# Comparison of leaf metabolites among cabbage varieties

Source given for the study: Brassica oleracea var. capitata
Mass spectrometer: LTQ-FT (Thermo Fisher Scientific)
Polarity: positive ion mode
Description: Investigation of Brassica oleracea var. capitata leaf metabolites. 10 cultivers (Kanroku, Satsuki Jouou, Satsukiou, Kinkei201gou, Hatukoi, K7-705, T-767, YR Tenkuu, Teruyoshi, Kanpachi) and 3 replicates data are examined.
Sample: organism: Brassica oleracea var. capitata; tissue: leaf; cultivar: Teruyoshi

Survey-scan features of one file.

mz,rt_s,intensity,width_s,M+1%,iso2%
792.199,2432,1.8e4,10,-,-
216.116,2432,1.3e4,12,-,-
1123.749,2432,1.1e4,101,104,-
541.280,2433,3.2e4,15,-,-
790.202,2433,1.8e4,13,-,-
810.436,2433,1.7e4,45,-,-
1124.722,2433,1.6e4,113,44,-
846.424,2433,1.5e4,10,-,-
235.185,2433,1.1e4,23,-,-
811.901,2435,9.0e3,23,-,-
236.177,2435,7.4e3,59,-,-
625.275,2437,2.0e4,167,-,-
1102.741,2437,9.2e3,12,-,-
532.282,2437,7.8e3,9,-,-
537.149,2437,7.5e3,12,-,-
1120.661,2437,6.7e3,18,-,-
308.000,2439,2.2e4,17,-,-
253.086,2440,1.9e4,16,-,-
338.333,2440,8.5e3,34,-,-
381.035,2442,3.4e4,9,-,-
309.997,2442,2.5e4,20,-,-
311.994,2442,8.8e3,17,-,-
382.029,2444,2.8e4,20,-,-
545.943,2444,1.2e4,14,-,-
1119.767,2446,1.1e4,11,-,-
778.499,2448,3.3e4,168,64,-
253.086,2448,2.0e4,7,-,-
249.206,2448,1.8e4,22,-,-
608.266,2448,1.1e4,11,-,-
610.211,2448,7.5e3,100,-,-
778.574,2448,6.8e3,11,-,-
380.028,2450,3.1e4,31,-,-
339.344,2450,1.9e4,7,-,-
718.584,2450,1.1e4,13,-,-
727.328,2450,8.8e3,79,-,-
726.344,2451,1.3e4,33,-,-
308.000,2453,2.1e4,9,-,-
780.544,2455,2.7e4,66,-,-
253.086,2455,1.9e4,13,-,-
541.615,2455,1.3e4,13,-,-
1139.572,2455,9.5e3,46,-,-
343.266,2455,8.2e3,15,-,-
359.261,2457,1.4e4,6,-,-
717.470,2457,9.0e3,20,-,-
778.523,2459,3.1e4,99,-,-
381.035,2461,3.6e4,24,-,-
811.441,2461,6.7e3,17,-,-
469.339,2463,7.0e3,36,-,-
382.029,2464,2.1e4,7,-,-
561.818,2464,8.2e3,15,-,-
1101.768,2464,7.5e3,13,-,-
339.345,2466,2.2e4,19,-,-
1123.538,2466,6.3e3,28,-,-
308.000,2468,2.5e4,20,-,-
327.271,2468,1.6e4,78,-,-
315.093,2468,1.5e4,79,-,-
376.287,2468,1.0e4,61,-,-
454.289,2470,3.1e4,18,-,-
389.111,2470,1.7e4,22,-,-
811.876,2470,7.8e3,60,-,-
381.026,2470,6.1e3,15,-,-
266.232,2472,3.6e4,7,-,-
811.903,2472,1.4e4,37,-,-
249.206,2474,2.0e4,35,-,-
338.334,2474,1.2e4,66,-,-
1118.764,2474,9.8e3,33,84,-
253.086,2476,2.0e4,15,-,-
1102.740,2476,9.8e3,13,-,-
812.405,2476,4.9e3,17,-,-
358.368,2477,3.4e4,9,-,-
726.346,2479,1.1e4,22,-,-
609.315,2479,8.4e3,39,-,-
778.469,2479,6.2e3,13,-,-
223.530,2481,1.1e4,16,-,-
224.185,2481,9.8e3,29,-,-
779.527,2483,1.5e4,26,-,-
608.267,2483,8.7e3,35,-,-
780.505,2483,6.9e3,9,-,-
377.046,2485,9.1e3,42,-,-
781.547,2486,1.2e4,11,-,-
1125.608,2486,1.0e4,52,-,-
266.228,2486,9.9e3,15,-,-
541.281,2488,3.7e4,44,-,-
308.000,2488,2.2e4,19,-,-
383.367,2488,1.8e4,22,-,-
696.468,2488,1.1e4,31,-,-
391.284,2488,1.0e4,26,-,-
338.346,2488,8.9e3,33,-,-
266.232,2490,3.4e4,24,-,-
309.997,2490,2.0e4,41,-,-
609.237,2490,9.7e3,70,-,-
249.206,2494,1.5e4,31,-,-
1119.651,2494,1.2e4,44,-,-
778.558,2496,1.5e4,53,50,-
958.644,2496,1.1e4,17,-,-
339.345,2498,2.4e4,26,-,-
389.111,2498,1.6e4,15,-,-
315.093,2498,1.3e4,46,-,-
378.019,2498,8.7e3,35,-,-
381.026,2498,6.8e3,33,-,-
